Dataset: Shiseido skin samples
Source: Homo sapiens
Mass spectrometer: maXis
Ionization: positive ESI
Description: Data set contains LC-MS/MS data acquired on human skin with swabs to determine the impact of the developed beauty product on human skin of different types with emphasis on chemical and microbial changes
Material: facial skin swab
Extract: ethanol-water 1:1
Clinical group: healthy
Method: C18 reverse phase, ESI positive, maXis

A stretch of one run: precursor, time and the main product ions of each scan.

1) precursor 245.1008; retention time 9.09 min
strong: 245.1003
weak: 157.4258

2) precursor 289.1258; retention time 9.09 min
strong: 289.1271
medium: 184.8918,240.9098,287.1409
weak: 243.9126

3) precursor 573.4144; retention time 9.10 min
strong: 573.4070
medium: 157.1234,240.9144
weak: 175.1271,272.1283,281.2566,289.1443,297.1916,300.3178,345.2016,405.9921,432.3077,460.8045,460.9665,461.8067,482.7919,503.4565,507.8200,529.7623,529.8060,570.3511,570.3973

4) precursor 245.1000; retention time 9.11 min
strong: 245.0990
medium: 124.0888,148.0871

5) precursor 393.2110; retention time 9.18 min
strong: 393.2090
medium: 226.9567,391.2436
weak: 158.9668,190.8786,238.8842,262.8601,336.1145,339.1463

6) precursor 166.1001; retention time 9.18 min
strong: 166.0994
medium: 80.9484,108.0792,112.1137,131.0881
weak: 106.9068

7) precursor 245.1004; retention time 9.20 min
strong: 245.1004
medium: 107.9648,124.0843,175.1019,229.1483
weak: 175.9535,176.1673

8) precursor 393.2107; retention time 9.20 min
strong: 393.2086
medium: 257.1016
weak: 101.0606,289.3391,351.0620,391.1988

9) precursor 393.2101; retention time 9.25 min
strong: 393.2067
medium: 107.9674,158.9650,176.0680,189.0187,195.0805
weak: 226.9516,268.9991,306.8954,322.2483,325.1988,379.2373

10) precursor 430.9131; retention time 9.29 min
strong: 226.9526,300.8816
medium: 90.9808,184.8873,240.9273,253.0701,260.9952,278.9003,368.8647,388.8466,429.2512,429.2827
weak: 160.8141

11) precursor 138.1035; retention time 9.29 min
strong: 138.1023
medium: 120.0707

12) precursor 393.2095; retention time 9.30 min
strong: 393.2111
medium: 80.9501,190.9006,191.1770,278.9425,340.7932
weak: 203.0506,324.2055,327.0184
